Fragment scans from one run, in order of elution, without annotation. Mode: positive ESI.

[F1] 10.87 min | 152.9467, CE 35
strong (>30%): 147.387 147.378 147.369 147.361 147.352 147.335 147.302 80.749 67.584
medium (5-30%): 84.330 80.773 76.861 74.936

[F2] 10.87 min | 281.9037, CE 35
strong (>30%): 197.190 167.032 154.804 99.019 90.976 73.028 69.991 56.966

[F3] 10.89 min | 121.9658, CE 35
strong (>30%): 100.927 80.049 61.977

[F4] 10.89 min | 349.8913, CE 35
strong (>30%): 90.976
medium (5-30%): 151.095 89.059

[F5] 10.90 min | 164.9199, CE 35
strong (>30%): 132.197 121.788 110.933 106.168 97.070 94.786 88.789 70.807 59.046 53.133

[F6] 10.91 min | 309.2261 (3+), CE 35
strong (>30%): 897.791 597.903 423.489 342.328 291.233 257.875 204.317 197.562 185.892 173.465 173.457 152.227 142.897 121.414

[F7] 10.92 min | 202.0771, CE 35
strong (>30%): 202.077
medium (5-30%): 173.460
weak (<5%): 184.590 176.742 112.725 111.260 105.394 105.225 61.366

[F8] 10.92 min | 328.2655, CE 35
strong (>30%): 98.984 93.036 89.059 75.026
medium (5-30%): 283.173 254.730 165.905 117.863 87.976 76.024

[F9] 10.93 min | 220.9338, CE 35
strong (>30%): 209.169 198.006 121.975 90.976
medium (5-30%): 168.096 117.868

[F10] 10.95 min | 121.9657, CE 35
strong (>30%): 106.614 79.303 77.127 73.013 54.634

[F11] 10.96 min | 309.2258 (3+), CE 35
strong (>30%): 173.461
medium (5-30%): 826.493 515.820 299.847 275.781 264.484 201.105 200.321 184.601 154.183 147.739 143.256 125.519 118.987

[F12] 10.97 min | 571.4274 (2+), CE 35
strong (>30%): 246.112 222.915 219.254 192.824 181.902 173.466 173.457 159.884 155.025 133.086 131.415 125.267 114.779 111.845

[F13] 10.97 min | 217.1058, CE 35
strong (>30%): 217.104 174.103 173.080 155.070 120.878 90.976 82.017 80.947 60.059
medium (5-30%): 136.002

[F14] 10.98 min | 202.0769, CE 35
strong (>30%): 202.077
weak (<5%): 185.119 147.096 113.082 95.866 58.065 57.086 52.932

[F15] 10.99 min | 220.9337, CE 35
strong (>30%): 90.976
medium (5-30%): 182.218 178.978 144.116 130.825 90.052 58.065

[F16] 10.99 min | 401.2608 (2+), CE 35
strong (>30%): 721.355 302.711 235.073 234.835 221.124 173.465 173.457 165.369 147.380 147.363 147.354 147.346 133.085 130.679

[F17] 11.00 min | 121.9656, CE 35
strong (>30%): 105.070 94.065 93.057

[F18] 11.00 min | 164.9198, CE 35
strong (>30%): 164.919 147.385 147.376 147.367 147.358 147.348 147.340 111.376 66.748 65.743 63.471 62.981 52.372
medium (5-30%): 52.280

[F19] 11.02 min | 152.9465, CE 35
strong (>30%): 147.194 108.044 100.108 89.914 88.990 69.905

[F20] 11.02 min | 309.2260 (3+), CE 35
strong (>30%): 820.746 199.987 198.082 189.919 173.461 157.533 147.373 147.364 147.354 147.345 147.336 147.328 116.252
medium (5-30%): 108.516

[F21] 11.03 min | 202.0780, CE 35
strong (>30%): 202.077
weak (<5%): 191.244 173.058 133.031 130.089 99.062 89.914 86.969 84.905

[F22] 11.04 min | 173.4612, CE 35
strong (>30%): 165.168 105.976 86.887 76.041 56.025 55.939

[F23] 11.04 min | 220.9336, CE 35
strong (>30%): 90.976
medium (5-30%): 194.926 171.139 92.019 74.050 58.065

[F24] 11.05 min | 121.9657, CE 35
strong (>30%): 107.374 97.737 94.065 85.312 80.049 70.845 70.634 70.195 67.376 57.031 54.559 50.564

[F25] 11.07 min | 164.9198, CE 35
strong (>30%): 124.539 73.981 72.044 59.907 51.801

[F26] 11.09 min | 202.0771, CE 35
strong (>30%): 202.077
weak (<5%): 180.055 102.091 60.020

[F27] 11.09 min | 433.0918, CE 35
strong (>30%): 365.104
weak (<5%): 378.259 376.034 347.092 322.304 284.282 198.828 167.887 163.099 121.001 113.850 89.059

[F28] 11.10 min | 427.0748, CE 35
strong (>30%): 321.048 279.038 261.027
medium (5-30%): 392.331 219.017 170.996 132.955

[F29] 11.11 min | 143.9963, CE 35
strong (>30%): 135.435 98.096 97.542 94.922 77.921 66.768 63.253 60.416 59.485

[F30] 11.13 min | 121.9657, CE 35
strong (>30%): 114.121 92.059 90.900 70.970 64.941

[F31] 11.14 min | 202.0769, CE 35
strong (>30%): 202.077
weak (<5%): 146.173 133.940 62.059 61.001

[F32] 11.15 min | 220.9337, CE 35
strong (>30%): 90.976 58.065
medium (5-30%): 117.069 92.112

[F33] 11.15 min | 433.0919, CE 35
strong (>30%): 365.105
weak (<5%): 373.428 267.043 248.009 203.051 89.059

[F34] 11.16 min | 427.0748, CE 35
strong (>30%): 321.048 279.038 261.027 243.017 201.006 170.995 158.996
medium (5-30%): 427.075 399.080 355.279 224.777 219.016 173.084 143.001

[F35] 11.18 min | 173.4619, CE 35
strong (>30%): 173.465 147.385 147.376 147.367 147.358 147.349 147.340 147.332 104.197 87.521 76.043 72.400 69.137 53.082

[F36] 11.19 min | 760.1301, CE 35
strong (>30%): 478.037 357.995 195.942
medium (5-30%): 581.077 580.068 530.453 460.025 365.105 349.094 315.984 297.973 255.963 225.953 207.942

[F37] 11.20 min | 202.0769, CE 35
strong (>30%): 202.077
weak (<5%): 176.918 175.082 148.140 65.964 60.990

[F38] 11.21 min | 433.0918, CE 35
strong (>30%): 365.104
medium (5-30%): 387.087 203.052
weak (<5%): 277.954 133.085 104.992 89.059

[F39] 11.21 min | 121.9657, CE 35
strong (>30%): 89.036 80.049 59.899 53.058

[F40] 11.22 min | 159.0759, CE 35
strong (>30%): 159.076 147.173 126.082 113.070 83.060

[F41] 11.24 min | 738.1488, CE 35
strong (>30%): 456.055 396.035 294.003 275.992
medium (5-30%): 618.108 568.275 554.669 276.999 233.981 219.783 215.971 197.960 186.969 173.960

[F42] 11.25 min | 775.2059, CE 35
strong (>30%): 365.105
medium (5-30%): 387.087
weak (<5%): 433.094 264.983 236.769 226.123 203.052 176.929 151.162 137.903 133.085

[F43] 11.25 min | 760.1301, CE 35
strong (>30%): 478.037 195.942
medium (5-30%): 459.676 371.731 357.995 297.975 281.308 255.962 249.130 242.763 238.849 225.953 207.942 151.046

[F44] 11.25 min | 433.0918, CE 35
strong (>30%): 365.104
medium (5-30%): 387.086 203.052 104.992
weak (<5%): 305.096 165.000 89.059

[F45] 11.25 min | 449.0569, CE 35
strong (>30%): 166.962
medium (5-30%): 449.057 304.014 226.983 166.023 111.076 89.097 85.090 70.993

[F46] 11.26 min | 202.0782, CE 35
strong (>30%): 202.077
weak (<5%): 157.965 146.146 136.825 90.939 90.916 81.906 66.083

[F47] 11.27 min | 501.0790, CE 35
strong (>30%): 365.105
medium (5-30%): 354.947 328.087 234.961 117.090

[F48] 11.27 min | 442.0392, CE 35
strong (>30%): 425.308 175.132 117.090
medium (5-30%): 426.434 275.991 254.200 233.981 233.174 154.966 87.101

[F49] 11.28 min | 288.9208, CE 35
strong (>30%): 171.137 90.976 57.070
medium (5-30%): 237.908

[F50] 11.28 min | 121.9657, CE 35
strong (>30%): 98.118 96.853 93.057 91.126 80.049 67.919

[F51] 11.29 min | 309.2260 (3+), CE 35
strong (>30%): 173.463
medium (5-30%): 864.848 314.419 302.150 262.053 183.364 171.388 161.486 161.138 155.971 154.275 149.427 148.207 127.653

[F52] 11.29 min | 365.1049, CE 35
strong (>30%): 365.105
medium (5-30%): 353.184 291.908 272.337 69.028

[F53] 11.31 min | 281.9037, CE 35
strong (>30%): 187.171 127.112 90.976

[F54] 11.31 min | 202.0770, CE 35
strong (>30%): 202.077
weak (<5%): 77.011 58.045 55.902

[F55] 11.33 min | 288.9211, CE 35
strong (>30%): 220.934 90.976 57.070
medium (5-30%): 214.775 171.138 146.937 128.939 121.123 65.040

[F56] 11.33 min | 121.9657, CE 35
strong (>30%): 93.057 91.926 89.872 83.889 56.060

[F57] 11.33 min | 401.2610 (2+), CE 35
strong (>30%): 649.600 528.384 280.107 229.742 229.462 173.463 173.456 147.383 147.373 147.365 147.356 147.347 133.085 89.059

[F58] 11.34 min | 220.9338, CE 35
strong (>30%): 117.069 90.976 59.073 58.065
medium (5-30%): 151.864

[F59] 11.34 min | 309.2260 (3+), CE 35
strong (>30%): 832.740 257.877 228.070 173.459 173.050
medium (5-30%): 558.942 530.396 287.959 272.976 235.646 224.488 185.308 182.798 150.012

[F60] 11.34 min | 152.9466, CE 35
strong (>30%): 149.031 147.380 147.372 147.362 147.353 147.344 147.333 114.616 108.044 75.647 67.555 60.421 55.264 52.728

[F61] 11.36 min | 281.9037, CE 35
strong (>30%): 172.818 134.095 95.988 95.078 90.976 83.891 62.919 58.086

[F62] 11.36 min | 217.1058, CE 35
strong (>30%): 217.104 199.948 190.792 182.884 155.069 139.075 127.966 89.040 83.049

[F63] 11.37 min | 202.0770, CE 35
strong (>30%): 202.077
weak (<5%): 188.810 157.137 73.048

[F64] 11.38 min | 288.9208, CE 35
strong (>30%): 237.908 220.934 219.897 171.137 90.976 57.070
medium (5-30%): 181.825 162.863 131.048 116.078 85.101 61.905

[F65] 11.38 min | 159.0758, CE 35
strong (>30%): 159.076 134.949 129.131 120.851 90.976 83.060 79.920 60.918

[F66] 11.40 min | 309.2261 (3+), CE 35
strong (>30%): 257.876 173.459
medium (5-30%): 915.787 661.309 245.188 230.509 192.406 170.819 161.816 158.270 155.616 128.441 119.995 111.937

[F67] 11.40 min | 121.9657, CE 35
strong (>30%): 93.057 80.049 79.912

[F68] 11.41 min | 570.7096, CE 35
strong (>30%): 319.766 301.213 238.182 216.118 133.085 128.985

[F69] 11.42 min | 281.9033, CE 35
strong (>30%): 150.127 142.923 90.976

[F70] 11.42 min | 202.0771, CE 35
strong (>30%): 202.077
weak (<5%): 180.784 158.984 107.915 58.990

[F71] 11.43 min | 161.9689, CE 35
strong (>30%): 127.169 113.407 103.802 88.734 84.051 72.417 69.870 66.875 66.581 54.365

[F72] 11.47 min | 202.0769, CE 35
strong (>30%): 202.077
weak (<5%): 192.791 191.058 176.212 102.091 65.952 55.060

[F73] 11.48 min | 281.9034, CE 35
strong (>30%): 173.460 147.382 147.372 147.363 147.354 147.346 147.337 125.507 125.338 121.245 95.760 90.976 64.782 58.279

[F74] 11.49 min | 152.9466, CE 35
strong (>30%): 126.055 70.471 66.394 63.330 63.168 63.089 62.180 55.232

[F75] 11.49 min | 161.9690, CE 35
strong (>30%): 147.411 147.376 147.366 147.357 147.347 147.339 75.771 67.685 60.416 58.614 57.428

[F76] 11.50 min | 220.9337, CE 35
strong (>30%): 90.976
medium (5-30%): 202.243 81.908 77.005

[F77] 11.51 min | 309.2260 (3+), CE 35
strong (>30%): 830.799 439.172 374.907 328.562 282.296 257.875 249.142 227.945 226.194 184.466 175.890 173.464 131.877 112.831

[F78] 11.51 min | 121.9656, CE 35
strong (>30%): 93.520 90.723 88.797 77.149 72.661 59.553 57.073 54.241 53.139

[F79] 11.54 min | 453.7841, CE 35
strong (>30%): 373.675 278.737 269.888 231.107 215.059 202.996 163.836

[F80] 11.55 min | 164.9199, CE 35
strong (>30%): 147.377 147.369 147.359 147.350 147.341 135.483 129.989 118.802 84.746 75.721 68.983 61.700 55.238 51.787

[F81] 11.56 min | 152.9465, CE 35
strong (>30%): 147.380 147.373 147.363 147.355 147.346 120.553 108.044 100.035 90.736 76.442 55.841

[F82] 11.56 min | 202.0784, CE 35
strong (>30%): 202.077
weak (<5%): 177.163 98.964 82.928 55.022

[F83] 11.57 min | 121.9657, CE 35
strong (>30%): 94.065 93.057 88.987 62.929

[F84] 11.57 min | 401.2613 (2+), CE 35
strong (>30%): 615.899 590.151 472.648 331.445 302.136 251.539 236.144 173.462 169.021 147.371 147.362 147.353 147.344 147.334

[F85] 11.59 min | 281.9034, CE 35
strong (>30%): 208.137 200.951 87.044

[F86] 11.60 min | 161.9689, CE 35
strong (>30%): 145.024 131.978 88.053 69.055 51.043

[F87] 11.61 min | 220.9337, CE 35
strong (>30%): 173.456 90.976
medium (5-30%): 135.453 135.446 120.467 117.973 106.670 101.619 99.282 92.890 92.837 81.121 60.586

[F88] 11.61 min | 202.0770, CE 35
strong (>30%): 202.077
weak (<5%): 115.870 86.898 81.950 54.908

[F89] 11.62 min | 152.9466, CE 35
strong (>30%): 141.792 132.894 123.770 108.044 101.951 88.706 67.610 64.180 63.353 58.669 57.382

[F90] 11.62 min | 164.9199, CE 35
strong (>30%): 164.919 147.367 147.358 147.349 131.722 127.690 98.895 83.194 78.431 70.798 62.230 53.192 52.948 51.255

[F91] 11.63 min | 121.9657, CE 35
strong (>30%): 119.882 70.913 55.037

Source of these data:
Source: Homo sapiens
MS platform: Obitrap ID-X Tribrid
Clinical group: deceased body donor
Time: 219 days post-mortem
Material: tibial bone
Method: HILIC, positive ESI, metabolomics
Decomposition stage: Skeletonised
Dataset: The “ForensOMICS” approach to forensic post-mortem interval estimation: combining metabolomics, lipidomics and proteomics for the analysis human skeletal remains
